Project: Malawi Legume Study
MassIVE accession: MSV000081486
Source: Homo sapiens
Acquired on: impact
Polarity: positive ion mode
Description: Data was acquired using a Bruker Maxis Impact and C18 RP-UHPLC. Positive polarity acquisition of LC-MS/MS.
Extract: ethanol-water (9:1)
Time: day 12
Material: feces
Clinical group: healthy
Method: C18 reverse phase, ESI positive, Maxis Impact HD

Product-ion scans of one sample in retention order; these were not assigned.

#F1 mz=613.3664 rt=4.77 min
86.0987|719
99.0826|676
123.1170|1438
154.0916|610
159.1181|610
171.1134|588
177.0311|610
213.1687|588
215.1833|937
229.1915|937
230.1242|654
235.2053|588
259.2095|610
282.1367|697
342.1065|741
365.3205|1918
366.3276|893
383.3328|9999
384.3385|2243
385.3366|893
399.3251|850
401.3383|1721
419.3549|2048
434.4351|610
439.3224|1329
440.5402|654
454.1079|806
463.0594|719
469.3223|871
539.5994|654
541.3406|806
559.3506|654
564.0563|741
571.2399|871
571.2747|697
577.3769|1155

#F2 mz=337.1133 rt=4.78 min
99.9904|4166
104.0317|7918
175.1605|9795
186.1204|9999
189.0095|3749
199.1082|3542
213.9745|5000
233.0260|6874
238.9167|4166
240.1222|6040
245.9412|8541
249.1756|6874
254.9988|3542
268.1024|4166
272.8705|3335
277.8719|4583
295.2029|6874
298.1900|5416
309.1778|3959
314.1539|4166
315.1838|3959
319.0799|7084
320.1733|8961
325.0385|6040
331.2026|4376
334.8646|4583
335.2025|3749

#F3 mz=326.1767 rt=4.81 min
83.0852|342
98.9765|608
123.9782|317
126.9691|494
129.0711|342
144.9880|418
158.1081|342
168.0356|355
171.0002|393
175.1214|1229
180.9431|570
186.0776|355
190.9888|811
203.1788|431
208.9973|646
214.9142|367
229.1537|444
236.1151|862
247.1325|330
250.0741|355
251.0099|507
266.9775|330
276.8857|418
276.9968|342
277.0823|367
280.1801|583
283.2430|406
285.1752|317
286.1150|380
296.1229|418
301.2529|431
308.6647|355
317.1702|735
324.2030|380
324.2450|9999
326.1768|1064

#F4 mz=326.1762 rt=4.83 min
98.9741|291
127.1121|213
131.0622|457
159.0885|344
175.1245|1168
176.1272|581
236.1262|302
239.1416|243
242.2927|202
247.1346|202
251.1370|202
257.2297|231
280.1818|2396
281.1850|575
294.1928|255
294.6855|255
299.1663|403
317.1800|427
324.2434|9999

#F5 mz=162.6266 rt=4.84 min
98.9785|5263
116.9786|4211
119.0609|8422
122.0943|9647
126.0803|9999
126.9622|3156
131.0612|9120
131.1321|6489
132.0702|4384
134.1007|4912
135.0078|8598
135.0995|6664
139.0071|5966
139.0699|5966
139.9838|3684
145.0760|5615
147.0933|5615
149.1132|4384

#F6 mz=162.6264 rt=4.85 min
118.0400|2812
120.0813|7343
122.0988|2500
126.0849|5624
131.0619|9999
131.0878|3437
134.9257|3125
138.9887|3437
141.0950|4687
145.0755|3437
147.0873|7499
148.0920|4218
148.1135|2656
150.1311|2968

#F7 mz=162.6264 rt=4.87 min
81.9485|5883
84.9585|6274
112.0628|3725
115.9567|4509
120.0653|5488
126.0827|6664
134.1007|4902
135.0969|4902
141.0975|6664
147.0944|9999
148.1049|3725
149.1162|6078
151.0392|5883

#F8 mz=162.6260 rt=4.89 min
98.0146|4926
104.0490|2754
118.0556|3479
122.0735|4204
131.0577|4926
132.9564|4057
139.9791|2754
141.0983|9999
145.0779|3767
147.0309|2319
147.0940|7680
148.1056|4926
149.1034|4057
161.1065|2898

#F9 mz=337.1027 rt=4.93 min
85.0273|595
99.9882|458
108.0455|641
152.9358|595
156.0779|572
192.1356|366
211.1213|503
255.1056|412
273.0315|1167
279.1160|526
285.8738|801
287.0285|458
287.1487|755
295.8028|641
296.1721|1099
305.6774|526
314.2092|481
333.1516|595
335.1821|366
335.2166|663
335.3060|526
337.1077|9999

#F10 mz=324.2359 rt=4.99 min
131.0606|787
145.0782|609
148.1223|888
149.1030|838
151.1309|533
157.0785|812
158.0484|964
160.1054|659
163.8074|888
174.0809|634
175.1244|3958
176.1247|2030
215.1715|838
217.0450|787
217.1552|1041
236.1174|1141
250.0523|634
252.1573|964
253.8915|812
263.2141|838
279.0251|838
280.1823|9999
280.9378|609
281.1891|2411
294.2020|2233
295.0572|939
295.2021|787
296.7421|761
299.9101|863
303.1856|508
305.0087|736
305.1655|838
308.0707|761
314.1880|533
315.9324|584
322.1773|710

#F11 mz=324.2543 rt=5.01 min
93.0107|457
120.0804|615
121.0907|351
122.0938|598
131.0600|756
133.0821|351
137.0594|404
150.1266|879
175.1233|3973
176.1175|422
197.1246|387
200.0029|299
215.0957|492
227.1762|545
232.9621|281
236.1227|457
252.1523|334
252.9453|510
259.0204|563
261.0599|527
266.1792|826
277.8516|404
280.1836|9999
281.1890|2478
293.1586|404
294.1811|580
300.8961|351
304.0778|580
313.1013|387

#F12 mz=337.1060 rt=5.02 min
84.0792|435
107.9681|493
129.0580|682
148.0720|398
149.0649|682
162.0048|454
177.0126|530
184.0752|303
205.1841|606
225.9771|435
239.0096|682
245.0334|322
290.0936|587
298.0944|701
308.8934|398
309.3749|417
310.9159|606
312.9840|530
315.1454|360
316.1434|454
331.2323|738
332.2130|493
335.2071|398
335.2906|303
337.1043|9999
